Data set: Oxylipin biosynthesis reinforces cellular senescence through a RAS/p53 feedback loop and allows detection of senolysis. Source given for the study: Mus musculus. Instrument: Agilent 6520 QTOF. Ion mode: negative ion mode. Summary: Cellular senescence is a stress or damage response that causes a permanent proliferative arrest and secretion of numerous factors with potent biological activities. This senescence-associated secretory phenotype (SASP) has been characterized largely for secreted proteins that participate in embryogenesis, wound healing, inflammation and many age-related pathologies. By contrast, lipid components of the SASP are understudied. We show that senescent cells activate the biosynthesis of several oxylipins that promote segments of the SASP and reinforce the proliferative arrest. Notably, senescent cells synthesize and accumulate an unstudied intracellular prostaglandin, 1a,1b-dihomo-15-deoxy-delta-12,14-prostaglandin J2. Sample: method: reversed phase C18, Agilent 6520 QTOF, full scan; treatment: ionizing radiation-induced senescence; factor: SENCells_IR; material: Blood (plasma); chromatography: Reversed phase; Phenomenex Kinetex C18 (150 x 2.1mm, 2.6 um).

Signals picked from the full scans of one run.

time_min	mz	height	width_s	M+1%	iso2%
28.57	794.565	1.2e3	34	-	-
28.57	282.252	9.9e2	25	-	-
28.59	762.558	2.0e3	15	-	-
28.59	514.892	1.1e3	83	-	-
28.59	979.712	1.1e3	6	-	-
28.59	541.388	1.0e3	10	-	-
28.59	477.391	9.9e2	7	-	-
28.60	892.614	1.3e3	19	-	-
28.60	118.058	9.0e2	30	-	-
28.60	341.230	8.7e2	15	-	-
28.62	143.035	1.7e3	103	-	-
28.62	752.553	1.5e3	7	-	-
28.62	181.157	1.4e3	9	-	-
28.62	550.525	1.0e3	5	-	-
28.62	209.114	9.4e2	9	-	-
28.64	863.591	1.8e3	9	-	-
28.64	655.433	1.3e3	11	-	-
28.64	871.563	1.3e3	14	-	-
28.64	753.525	1.2e3	18	-	-
28.64	848.546	1.1e3	19	-	-
28.65	125.024	8.3e2	21	-	-
28.67	111.079	1.7e3	19	-	-
28.67	718.534	1.6e3	47	-	-
28.67	507.433	1.3e3	30	-	-
28.67	183.065	1.2e3	27	-	-
28.67	492.327	1.1e3	27	-	-
28.67	165.125	1.0e3	9	-	-
28.69	239.063	2.2e3	52	-	-
28.69	397.329	2.2e3	44	-	-
28.69	635.443	2.0e3	12	-	-
28.69	826.588	1.9e3	10	-	-
28.69	851.626	1.4e3	9	-	-
28.69	850.593	1.3e3	9	-	-
28.69	868.604	1.3e3	17	-	-
28.69	870.558	8.7e2	6	-	-
28.70	764.541	1.1e3	15	-	-
28.72	80.966	2.1e3	455	-	-
28.72	171.101	1.5e3	25	-	-
28.72	171.066	1.3e3	20	-	-
28.72	409.360	1.1e3	9	-	-
28.72	151.109	9.5e2	18	-	-
28.72	709.941	8.4e2	8	-	-
28.74	165.041	2.0e3	82	-	-
28.74	759.594	1.7e3	9	-	-
28.74	227.124	1.5e3	6	-	-
28.74	227.196	1.3e3	6	-	-
28.74	854.599	1.2e3	15	-	-
28.74	879.636	1.1e3	10	-	-
28.74	800.555	9.5e2	9	-	-
28.75	1055.935	1.2e3	19	-	-
28.75	313.297	1.1e3	16	-	-
28.75	659.524	9.9e2	6	-	-
28.77	838.548	1.5e3	33	-	-
28.77	81.036	1.4e3	129	-	-
28.77	93.034	9.3e2	21	-	-
28.77	149.096	8.5e2	13	-	-
28.79	851.486	2.3e3	18	-	-
28.79	739.356	1.9e3	33	-	-
28.79	777.434	1.7e3	34	-	-
28.79	837.595	1.4e3	23	-	-
28.79	695.408	1.3e3	9	-	-
28.79	739.543	1.2e3	6	-	-
28.79	565.351	1.2e3	7	-	-
28.79	823.647	1.2e3	6	-	-
28.79	856.563	1.2e3	14	-	-
28.79	931.591	1.1e3	13	-	-
28.79	187.061	1.1e3	9	-	-
28.79	780.566	1.1e3	32	-	-
28.79	393.306	9.4e2	6	-	-
28.80	713.605	1.2e3	21	-	-
28.80	425.323	1.1e3	9	-	-
28.82	167.071	1.3e3	40	-	-
28.82	185.079	1.1e3	9	-	-
28.82	802.589	9.4e2	9	-	-
28.82	173.080	8.9e2	15	-	-
28.82	714.057	8.8e2	48	-	-
28.84	851.611	1.8e3	23	-	-
28.84	879.518	1.7e3	15	-	-
28.84	337.309	1.7e3	15	-	-
28.84	771.526	1.4e3	14	-	-
28.84	725.543	1.3e3	14	-	-
28.84	705.576	1.1e3	19	-	-
28.84	401.337	1.0e3	17	-	-
28.85	169.084	2.0e3	8	-	-
28.85	297.244	1.6e3	20	-	-
28.85	187.089	1.1e3	8	-	-
28.85	621.375	1.1e3	12	-	-
28.85	772.656	8.0e2	19	-	-
28.85	605.512	7.8e2	9	-	-
28.85	619.514	7.6e2	9	-	-
28.87	702.550	1.5e3	15	-	-
28.87	304.235	1.2e3	15	-	-
28.87	157.049	1.2e3	8	-	-
28.87	181.154	9.9e2	20	-	-
28.87	996.078	8.4e2	12	-	-
28.89	859.614	2.1e3	15	-	-
28.89	110.984	1.7e3	9	-	-
28.89	760.545	1.6e3	15	-	-
28.89	724.533	1.5e3	38	-	-
28.89	763.570	1.5e3	16	-	-
28.89	693.571	1.4e3	16	-	-
28.89	840.574	1.3e3	9	-	-
28.89	781.563	1.3e3	24	-	-
28.89	807.632	1.3e3	13	-	-
28.89	315.145	1.3e3	12	-	-
28.89	764.555	1.2e3	10	-	-
28.89	665.554	1.2e3	9	-	-
28.89	243.134	1.1e3	14	-	-
28.89	492.361	8.2e2	15	-	-
28.91	663.574	1.2e3	6	-	-
28.91	1122.010	9.9e2	6	-	-
28.91	661.589	8.9e2	27	-	-
28.91	511.400	8.3e2	13	-	-
28.92	556.001	9.4e2	51	-	-
28.92	719.593	8.2e2	12	-	-
28.92	679.579	8.2e2	7	-	-
28.92	121.065	8.2e2	11	-	-
28.94	819.578	1.5e3	15	-	-
28.94	739.535	1.4e3	7	-	-
28.94	860.576	1.3e3	12	-	-
28.94	705.552	1.3e3	15	-	-
28.94	748.389	1.3e3	36	-	-
28.94	809.580	1.3e3	19	-	-
28.94	684.291	1.3e3	24	-	-
28.94	357.203	1.3e3	11	-	-
28.94	806.589	1.2e3	7	-	-
28.96	325.304	1.3e3	17	-	-
28.96	549.509	1.3e3	10	-	-
28.96	770.533	8.8e2	7	-	-
28.97	577.513	1.3e3	18	-	-
28.97	492.327	1.3e3	20	-	-
28.97	123.045	7.6e2	30	-	-
28.99	793.581	2.1e3	11	-	-
28.99	704.594	1.8e3	52	-	-
28.99	313.080	1.7e3	18	-	-
28.99	771.649	1.6e3	32	-	-
28.99	821.536	1.5e3	20	-	-
28.99	695.299	1.4e3	12	-	-
28.99	495.413	1.1e3	6	-	-
28.99	953.670	9.5e2	15	-	-
28.99	780.583	9.3e2	13	-	-
29.01	593.505	1.1e3	6	-	-
29.01	733.509	8.0e2	10	-	-
29.01	823.626	7.9e2	9	-	-
29.02	174.968	1.4e3	21	-	-
29.04	737.539	2.3e3	45	-	-
29.04	411.324	1.5e3	11	-	-
29.04	795.585	1.2e3	16	-	-
29.04	695.563	1.1e3	15	-	-
29.04	231.125	1.1e3	10	-	-
29.04	403.124	7.9e2	12	-	-
29.06	804.581	2.0e3	49	-	-
29.06	715.583	2.0e3	71	-	-
29.06	139.109	1.7e3	19	-	-
29.06	181.119	1.3e3	15	-	-
29.06	935.111	1.1e3	70	-	-
29.06	777.444	9.7e2	24	-	-
29.06	224.029	9.6e2	64	-	-
29.06	677.596	9.1e2	6	-	-
29.06	525.410	7.8e2	8	-	-
29.06	835.669	7.6e2	7	-	-
29.07	195.136	2.1e3	13	-	-
29.07	1112.979	1.1e3	152	-	-
29.07	507.441	1.0e3	22	-	-
29.07	173.046	9.2e2	7	-	-
29.07	169.158	7.7e2	13	-	-
29.09	723.536	2.2e3	19	-	-
29.09	805.597	1.7e3	18	-	-
29.09	807.619	1.4e3	17	-	-
29.09	709.943	1.1e3	55	-	-
29.09	839.552	1.1e3	15	-	-
29.09	653.483	1.1e3	8	-	-
29.09	772.647	9.9e2	23	-	-
29.11	153.056	1.4e3	15	-	-
29.11	381.332	1.2e3	11	-	-
29.11	821.669	9.1e2	9	-	-
29.12	221.154	1.8e3	9	-	-
29.12	96.960	1.6e3	114	-	-
29.12	129.088	1.5e3	12	-	-
29.12	151.108	1.4e3	9	-	-
29.12	84.012	1.3e3	48	-	-
29.12	89.029	1.2e3	20	-	-
29.12	794.568	1.1e3	10	-	-
29.12	731.579	1.1e3	9	-	-
29.12	173.079	1.0e3	11	-	-
29.12	521.435	1.0e3	11	-	-
29.12	187.061	8.6e2	13	-	-
29.14	851.479	2.2e3	21	-	-
29.14	905.646	1.2e3	11	-	-
29.14	439.334	7.8e2	9	-	-
29.16	749.545	2.1e3	13	-	-
29.16	693.578	1.3e3	15	-	-
29.16	721.539	1.2e3	6	-	-
29.16	311.976	8.8e2	20	-	-
29.16	477.407	8.2e2	9	-	-
29.17	714.501	1.4e3	9	-	-
29.17	688.540	1.3e3	23	-	-
29.17	101.023	1.2e3	30	-	-
29.17	185.080	1.1e3	34	-	-
29.19	341.217	1.4e3	18	-	-
